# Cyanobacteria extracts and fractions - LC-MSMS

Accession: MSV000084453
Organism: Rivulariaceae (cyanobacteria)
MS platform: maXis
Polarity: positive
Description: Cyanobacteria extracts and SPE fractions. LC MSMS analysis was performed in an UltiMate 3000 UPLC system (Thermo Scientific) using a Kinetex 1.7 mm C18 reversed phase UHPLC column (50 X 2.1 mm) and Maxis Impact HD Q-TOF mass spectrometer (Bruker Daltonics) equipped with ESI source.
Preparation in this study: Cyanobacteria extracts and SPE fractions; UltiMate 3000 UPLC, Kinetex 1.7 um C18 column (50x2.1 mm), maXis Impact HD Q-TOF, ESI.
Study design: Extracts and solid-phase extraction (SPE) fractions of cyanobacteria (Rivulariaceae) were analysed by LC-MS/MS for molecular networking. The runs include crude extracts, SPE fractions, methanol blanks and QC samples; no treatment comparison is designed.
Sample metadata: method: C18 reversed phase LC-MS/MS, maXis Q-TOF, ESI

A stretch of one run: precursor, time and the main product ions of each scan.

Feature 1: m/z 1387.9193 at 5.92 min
(181.028;619)
(183.117;288)
(197.060;275)
(223.151;999)
(263.186;836)
(267.218;444)
(307.215;295)
(373.264;292)
(405.293;485)
(419.236;271)
(569.380;299)
(583.363;291)
(587.391;293)
(601.373;580)
(619.394;319)
(619.409;329)
(633.401;577)
(651.411;718)

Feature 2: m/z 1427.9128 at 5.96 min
(709.454;10)
(741.439;6)
(1423.894;20)
(1424.898;33)
(1425.900;144)
(1427.913;999)

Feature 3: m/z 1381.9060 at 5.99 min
(155.082;6)
(223.151;18)
(249.170;7)
(263.187;6)
(631.417;5)
(695.437;7)
(1377.875;5)
(1378.881;8)
(1379.892;74)
(1381.908;999)

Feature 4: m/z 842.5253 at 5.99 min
(101.028;825)
(123.052;278)
(129.027;224)
(155.082;590)
(161.057;289)
(183.116;721)
(223.151;912)
(231.158;224)
(249.170;999)
(293.200;313)
(341.239;253)
(359.251;338)
(563.373;259)
(613.410;322)
(629.404;227)
(631.420;401)
(647.419;277)
(681.460;247)

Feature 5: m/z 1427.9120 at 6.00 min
(1423.897;49)
(1424.899;95)
(1425.898;599)
(1427.912;999)

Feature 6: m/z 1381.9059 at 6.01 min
(123.052;23)
(155.082;21)
(223.151;59)
(249.170;32)
(263.186;16)
(681.453;21)
(1378.879;16)
(1379.892;510)
(1381.904;999)

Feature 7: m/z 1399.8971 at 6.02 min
(155.083;13)
(161.111;10)
(163.091;10)
(183.117;14)
(185.021;11)
(223.151;52)
(249.170;11)
(251.181;12)
(263.186;36)
(265.200;11)
(267.217;18)
(307.215;12)
(569.387;12)
(619.418;13)
(1395.890;106)
(1396.887;150)
(1397.895;249)
(1399.896;999)

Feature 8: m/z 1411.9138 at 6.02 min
(1407.881;27)
(1408.892;40)
(1409.901;819)
(1411.913;999)

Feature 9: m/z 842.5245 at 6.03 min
(101.029;727)
(123.052;250)
(155.082;460)
(161.058;335)
(183.116;836)
(223.151;999)
(249.169;855)
(359.248;311)
(563.373;217)
(579.369;211)
(581.381;235)
(597.378;226)
(613.410;339)
(629.406;260)
(631.420;408)
(647.417;301)
(681.457;281)
(697.458;287)

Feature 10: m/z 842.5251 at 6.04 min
(101.028;797)
(123.052;325)
(155.082;506)
(161.058;304)
(181.101;247)
(183.117;858)
(223.152;999)
(249.169;943)
(341.235;278)
(359.249;405)
(563.374;286)
(579.367;265)
(613.410;336)
(629.406;265)
(631.420;491)
(647.417;328)
(681.460;307)
(697.456;280)

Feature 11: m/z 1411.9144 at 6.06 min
(223.153;23)
(263.186;29)
(1407.891;39)
(1408.890;86)
(1409.901;649)
(1411.914;999)

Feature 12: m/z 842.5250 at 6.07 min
(101.028;838)
(123.052;355)
(155.083;546)
(161.057;309)
(183.116;792)
(223.151;999)
(231.158;232)
(249.169;995)
(293.199;255)
(341.237;234)
(359.248;350)
(563.373;260)
(579.367;230)
(581.382;253)
(613.410;319)
(631.419;411)
(647.417;273)
(681.458;306)

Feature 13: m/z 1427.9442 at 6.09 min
(223.151;6)
(513.332;11)
(723.469;28)
(724.471;9)
(727.464;52)
(728.468;26)
(729.468;8)
(937.585;6)
(1423.897;20)
(1424.899;42)
(1425.899;129)
(1427.946;999)

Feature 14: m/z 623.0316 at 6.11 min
(329.947;36)
(331.942;79)
(351.951;72)
(353.949;37)
(393.964;135)
(413.969;105)
(415.966;96)
(455.982;129)
(457.979;49)
(475.989;156)
(477.984;275)
(540.004;809)
(541.007;81)
(558.015;257)
(623.032;999)

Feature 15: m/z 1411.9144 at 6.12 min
(1407.886;26)
(1408.890;57)
(1409.902;685)
(1411.915;999)

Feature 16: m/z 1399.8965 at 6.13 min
(123.050;7)
(157.027;5)
(181.103;5)
(183.116;8)
(215.151;5)
(223.152;27)
(224.156;6)
(263.186;18)
(277.199;6)
(307.217;6)
(373.266;9)
(619.422;10)
(651.455;5)
(713.437;6)
(1395.891;41)
(1396.891;63)
(1397.892;155)
(1399.895;999)

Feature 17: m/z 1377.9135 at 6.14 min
(155.083;370)
(183.115;283)
(205.139;257)
(223.151;999)
(249.169;875)
(293.198;324)
(305.234;245)
(341.239;232)
(359.250;320)
(391.277;246)
(611.393;232)
(613.410;351)
(629.405;258)
(631.420;527)
(647.413;331)
(681.458;412)
(682.464;237)
(697.456;336)

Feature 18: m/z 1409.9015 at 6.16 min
(183.118;6)
(223.151;18)
(263.185;14)
(307.213;6)
(619.418;6)
(709.448;6)
(723.437;6)
(1407.887;60)
(1409.902;999)

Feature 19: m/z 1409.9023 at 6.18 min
(223.152;5)
(709.451;6)
(713.433;9)
(713.936;6)
(1407.892;13)
(1409.902;999)

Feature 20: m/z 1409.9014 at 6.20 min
(709.451;11)
(713.435;23)
(713.935;19)
(714.438;9)
(723.432;5)
(1406.892;6)
(1407.393;9)
(1407.890;12)
(1408.401;5)
(1409.902;999)

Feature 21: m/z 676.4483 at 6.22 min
(97.033;262)
(123.052;288)
(125.067;157)
(129.027;361)
(129.064;274)
(147.091;220)
(155.083;237)
(159.093;195)
(161.108;161)
(183.116;282)
(187.128;184)
(191.121;194)
(193.066;176)
(223.151;999)
(245.174;186)
(251.112;159)
(263.186;375)
(267.217;162)

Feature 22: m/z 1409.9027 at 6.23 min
(183.117;5)
(223.152;14)
(263.186;13)
(267.216;5)
(495.329;5)
(709.452;10)
(710.454;6)
(713.434;10)
(713.935;9)
(723.436;9)
(1407.889;23)
(1409.902;999)

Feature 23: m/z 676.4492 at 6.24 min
(107.055;114)
(123.052;223)
(129.027;311)
(135.089;112)
(145.075;122)
(147.091;242)
(155.083;151)
(161.109;156)
(183.116;391)
(205.140;139)
(223.152;999)
(224.155;139)
(251.112;174)
(263.184;321)
(269.124;118)
(277.129;113)
(307.215;120)
(569.386;144)

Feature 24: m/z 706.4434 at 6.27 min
(129.027;59)
(155.083;79)
(183.117;175)
(223.151;202)
(256.136;72)
(263.186;65)
(282.153;140)
(290.169;106)
(316.186;59)
(337.161;59)
(351.175;51)
(363.203;88)
(369.187;63)
(397.146;223)
(479.265;117)
(564.321;92)
(693.392;57)
(706.444;999)

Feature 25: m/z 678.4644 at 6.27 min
(97.033;127)
(107.055;132)
(123.052;185)
(129.027;340)
(129.064;108)
(135.091;120)
(147.092;151)
(149.108;113)
(155.083;181)
(161.109;134)
(165.104;107)
(183.117;391)
(193.065;119)
(205.139;107)
(223.152;999)
(224.155;149)
(251.112;170)
(263.186;288)

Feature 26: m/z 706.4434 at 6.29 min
(129.027;67)
(139.085;75)
(155.082;116)
(183.117;245)
(223.152;272)
(256.135;85)
(263.186;91)
(282.153;177)
(290.168;119)
(337.159;104)
(351.176;69)
(363.200;97)
(369.186;72)
(397.147;264)
(479.265;118)
(564.323;80)
(693.391;61)
(706.443;999)

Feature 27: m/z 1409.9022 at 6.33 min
(123.052;6)
(181.100;6)
(183.117;6)
(223.152;19)
(224.154;6)
(263.185;21)
(267.217;6)
(373.262;6)
(405.293;6)
(495.328;5)
(709.445;9)
(714.439;5)
(720.941;5)
(723.438;7)
(1125.658;5)
(1407.891;44)
(1409.901;999)

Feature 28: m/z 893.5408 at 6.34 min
(96.996;584)
(101.028;279)
(129.027;106)
(131.006;100)
(143.044;110)
(155.082;155)
(157.025;999)
(158.028;115)
(161.057;209)
(183.116;139)
(185.023;790)
(186.027;96)
(199.041;216)
(223.151;303)
(249.081;697)
(249.169;279)
(250.084;97)
(613.409;93)

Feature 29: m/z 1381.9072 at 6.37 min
(157.024;18)
(183.116;33)
(205.140;20)
(223.152;82)
(251.185;18)
(263.186;77)
(267.216;22)
(289.203;18)
(307.212;19)
(309.161;19)
(443.315;17)
(569.385;24)
(587.398;24)
(619.416;24)
(1377.868;32)
(1378.879;57)
(1379.890;519)
(1381.905;999)

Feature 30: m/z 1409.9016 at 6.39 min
(183.118;7)
(223.151;9)
(263.185;11)
(267.217;7)
(495.324;7)
(496.331;5)
(533.338;6)
(685.409;6)
(709.453;13)
(899.541;34)
(900.543;11)
(1219.819;10)
(1220.819;7)
(1405.882;6)
(1406.880;10)
(1407.886;83)
(1409.902;999)

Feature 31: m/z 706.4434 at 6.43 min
(129.027;59)
(139.086;63)
(155.082;60)
(183.117;248)
(223.150;114)
(256.135;65)
(282.153;120)
(290.169;71)
(337.159;105)
(363.202;73)
(369.186;56)
(395.203;95)
(397.146;178)
(461.253;53)
(511.256;64)
(681.425;54)
(697.439;67)
(706.443;999)

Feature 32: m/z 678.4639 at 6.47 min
(97.034;142)
(99.049;132)
(107.055;158)
(123.052;178)
(125.068;133)
(129.027;395)
(129.063;135)
(147.092;257)
(155.082;189)
(161.108;154)
(165.103;172)
(183.117;637)
(191.123;167)
(193.065;141)
(205.139;139)
(223.151;999)
(251.111;197)
(263.186;295)

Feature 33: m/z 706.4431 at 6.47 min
(99.049;79)
(107.054;80)
(139.085;88)
(155.082;96)
(183.117;321)
(223.152;156)
(263.187;100)
(267.217;86)
(282.153;165)
(290.168;89)
(337.158;148)
(363.203;110)
(395.204;108)
(397.146;222)
(511.257;83)
(564.323;77)
(697.437;91)
(706.443;999)

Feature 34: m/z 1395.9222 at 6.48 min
(495.327;8)
(706.443;8)
(706.945;8)
(709.450;18)
(710.455;6)
(1393.906;69)
(1395.922;999)

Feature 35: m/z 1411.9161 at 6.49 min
(1407.886;23)
(1408.892;45)
(1409.902;509)
(1411.916;999)

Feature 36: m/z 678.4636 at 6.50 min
(95.053;165)
(99.049;145)
(107.055;160)
(123.052;233)
(129.028;477)
(135.089;151)
(139.087;182)
(147.091;140)
(155.083;167)
(161.108;199)
(165.104;208)
(183.116;605)
(193.065;150)
(223.151;999)
(224.155;171)
(245.174;144)
(263.185;287)
(289.204;140)

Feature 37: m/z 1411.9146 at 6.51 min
(1408.886;40)
(1409.902;999)
(1411.913;881)

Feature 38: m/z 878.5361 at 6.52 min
(96.996;382)
(101.029;199)
(129.027;147)
(155.082;167)
(157.025;999)
(183.115;279)
(185.023;644)
(199.042;147)
(223.151;388)
(235.065;285)
(249.081;450)
(249.169;242)
(563.372;138)
(581.383;130)
(613.410;170)
(631.420;212)
(663.445;114)
(681.462;135)

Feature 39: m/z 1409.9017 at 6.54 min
(123.053;7)
(155.081;9)
(157.025;9)
(183.117;7)
(205.140;7)
(223.151;23)
(263.186;16)
(267.219;9)
(405.299;5)
(495.326;6)
(551.359;7)
(709.460;16)
(1209.764;9)
(1210.771;6)
(1405.902;10)
(1406.892;11)
(1407.886;65)
(1409.902;999)

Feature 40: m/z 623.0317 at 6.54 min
(289.929;47)
(331.942;94)
(333.940;35)
(351.951;55)
(373.955;38)
(393.962;151)
(413.969;114)
(415.967;108)
(455.983;134)
(457.979;46)
(475.989;168)
(477.987;299)
(540.005;812)
(541.009;93)
(558.015;249)
(623.032;999)

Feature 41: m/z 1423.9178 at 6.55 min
(123.052;8)
(155.082;11)
(181.102;7)
(183.117;21)
(215.149;6)
(223.150;36)
(224.153;11)
(263.186;21)
(264.190;7)
(267.218;11)
(293.233;6)
(307.216;10)
(405.295;6)
(627.428;7)
(659.418;6)
(695.436;8)
(1421.903;53)
(1423.917;999)

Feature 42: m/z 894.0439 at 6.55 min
(96.996;545)
(101.029;271)
(116.990;106)
(129.027;97)
(143.045;87)
(155.083;143)
(157.025;999)
(161.057;222)
(183.117;145)
(185.023;764)
(199.040;170)
(223.151;180)
(249.081;627)
(249.169;200)
(359.249;94)
(613.409;106)
(631.420;93)
(647.416;83)

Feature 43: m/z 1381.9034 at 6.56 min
(1379.891;824)
(1381.905;999)

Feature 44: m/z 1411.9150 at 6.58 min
(1407.896;37)
(1408.893;52)
(1409.901;523)
(1411.916;999)

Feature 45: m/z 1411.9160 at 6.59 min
(1407.883;49)
(1408.890;81)
(1409.901;830)
(1411.916;999)

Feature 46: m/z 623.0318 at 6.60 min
(289.930;59)
(331.944;87)
(351.949;60)
(353.947;43)
(393.963;193)
(413.970;117)
(415.967;105)
(455.984;177)
(457.977;41)
(475.988;196)
(477.986;307)
(540.004;826)
(541.008;102)
(558.016;269)
(623.032;999)

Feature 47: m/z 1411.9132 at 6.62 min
(899.539;33)
(1407.883;56)
(1408.893;96)
(1409.900;955)
(1411.912;999)

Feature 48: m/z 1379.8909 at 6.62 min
(96.997;15)
(157.025;45)
(183.116;17)
(195.118;12)
(223.152;63)
(224.154;23)
(263.188;34)
(267.217;13)
(309.160;15)
(373.263;12)
(589.399;11)
(619.419;11)
(651.447;11)
(709.452;16)
(1375.883;17)
(1376.897;28)
(1377.878;92)
(1379.889;999)

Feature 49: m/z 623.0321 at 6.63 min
(289.930;47)
(329.948;38)
(331.943;88)
(351.952;53)
(393.963;180)
(413.970;114)
(415.967;118)
(455.983;152)
(457.977;44)
(475.990;171)
(477.985;305)
(478.981;39)
(540.004;835)
(541.006;96)
(558.015;250)
(623.032;999)

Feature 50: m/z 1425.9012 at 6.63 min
(96.998;34)
(183.115;45)
(185.023;25)
(223.152;79)
(249.081;27)
(263.184;39)
(264.190;25)
(1209.751;28)
(1421.920;292)
(1422.918;408)
(1423.918;781)
(1425.901;999)

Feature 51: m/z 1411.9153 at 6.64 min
(1407.892;87)
(1408.890;142)
(1409.902;742)
(1411.915;999)

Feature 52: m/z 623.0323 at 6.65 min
(289.931;50)
(290.913;38)
(331.943;101)
(351.952;64)
(393.964;157)
(413.969;87)
(415.966;103)
(455.983;132)
(457.979;43)
(475.989;161)
(477.986;292)
(540.004;836)
(541.005;86)
(558.016;255)
(623.032;999)

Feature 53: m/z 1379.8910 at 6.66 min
(133.073;25)
(155.084;25)
(157.025;27)
(183.116;30)
(185.025;32)
(215.144;29)
(223.152;66)
(251.113;32)
(263.182;56)
(267.217;27)
(373.267;26)
(595.381;33)
(613.396;49)
(619.416;36)
(645.419;36)
(1376.872;26)
(1377.885;172)
(1379.890;999)

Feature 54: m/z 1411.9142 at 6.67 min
(1407.886;61)
(1408.889;80)
(1409.899;589)
(1411.914;999)

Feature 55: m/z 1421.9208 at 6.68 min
(119.058;9)
(157.025;14)
(183.116;11)
(185.021;11)
(215.146;12)
(223.151;37)
(227.162;9)
(249.165;9)
(263.189;9)
(267.215;10)
(641.410;10)
(1402.924;10)
(1403.917;27)
(1404.912;20)
(1417.890;16)
(1418.879;20)
(1419.894;35)
(1421.920;999)

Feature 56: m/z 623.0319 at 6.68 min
(289.931;51)
(329.947;38)
(331.943;81)
(351.950;62)
(393.963;192)
(413.970;135)
(415.966;111)
(455.982;169)
(457.978;49)
(475.991;169)
(477.985;324)
(478.981;38)
(540.005;819)
(541.007;91)
(558.016;295)
(623.032;999)

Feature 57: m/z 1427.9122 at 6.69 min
(157.027;23)
(223.150;34)
(1393.913;18)
(1422.927;31)
(1423.923;330)
(1424.919;350)
(1425.905;559)
(1427.913;999)

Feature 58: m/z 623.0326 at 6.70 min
(289.931;46)
(291.926;35)
(331.942;73)
(351.951;50)
(353.947;35)
(393.963;155)
(395.958;35)
(413.971;88)
(415.967;118)
(455.982;134)
(457.977;50)
(475.989;159)
(477.985;267)
(540.004;783)
(541.009;101)
(558.013;254)
(623.031;999)

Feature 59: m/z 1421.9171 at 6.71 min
(96.996;26)
(101.028;26)
(119.057;21)
(155.084;31)
(185.024;26)
(223.151;49)
(224.156;40)
(249.083;29)
(263.187;30)
(269.128;21)
(387.212;20)
(405.291;20)
(620.427;20)
(709.448;22)
(1403.914;42)
(1418.892;53)
(1419.909;125)
(1421.919;999)

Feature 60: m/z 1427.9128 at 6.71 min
(157.024;20)
(709.460;16)
(1393.911;16)
(1423.914;238)
(1424.918;267)
(1425.907;497)
(1427.913;999)
